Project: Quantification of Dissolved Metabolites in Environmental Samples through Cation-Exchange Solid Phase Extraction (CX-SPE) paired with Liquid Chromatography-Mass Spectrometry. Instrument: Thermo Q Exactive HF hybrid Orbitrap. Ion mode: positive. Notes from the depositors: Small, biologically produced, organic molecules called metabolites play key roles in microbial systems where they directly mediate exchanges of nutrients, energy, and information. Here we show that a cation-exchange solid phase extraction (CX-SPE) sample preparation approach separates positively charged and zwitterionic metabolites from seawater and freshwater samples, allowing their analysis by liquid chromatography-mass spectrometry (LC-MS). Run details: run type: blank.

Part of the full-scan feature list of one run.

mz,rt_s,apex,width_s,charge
179.061,1288,5.8e5,180,1
144.043,1288,3.1e5,360,-
233.968,1288,1.8e5,381,-
257.968,1288,1.8e5,386,-
120.024,1289,1.9e6,242,-
119.040,1289,1.8e6,332,-
123.041,1289,9.8e5,491,-
102.013,1289,9.4e5,301,-
197.017,1289,9.3e5,387,-
137.050,1289,5.6e5,223,-
174.001,1289,3.7e5,346,-
156.003,1289,1.8e5,197,-
219.983,1289,1.7e5,381,-
97.992,1289,1.6e5,396,-
155.990,1289,1.6e5,336,-
145.019,1289,1.5e5,301,-
163.030,1289,1.1e5,204,-
178.969,1289,1.1e5,162,-
60.058,1290,6.3e5,18,-
138.034,1290,2.3e5,163,-
87.092,1292,7.1e6,4,-
111.092,1292,5.8e6,4,-
85.077,1292,5.3e6,3,-
126.103,1292,2.7e6,4,-
97.077,1292,1.7e6,4,-
109.076,1292,1.3e6,4,-
100.087,1292,8.2e5,4,-
142.098,1292,8.0e5,7,-
70.066,1292,6.1e5,4,-
139.098,1292,5.8e5,3,-
127.087,1292,5.7e5,4,-
99.092,1292,5.0e5,5,-
115.087,1292,4.4e5,4,-
151.098,1292,4.1e5,6,-
165.114,1292,4.1e5,4,-
138.103,1292,3.8e5,4,-
128.082,1292,3.5e5,6,-
129.102,1292,3.1e5,4,-
86.061,1292,2.9e5,3,-
89.071,1292,2.7e5,4,-
101.108,1292,2.6e5,5,-
96.081,1292,2.4e5,5,-
76.040,1292,2.1e5,3,-
131.082,1292,2.1e5,4,-
123.092,1292,1.6e5,5,-
148.087,1292,1.2e5,6,-
144.077,1292,1.2e5,4,-
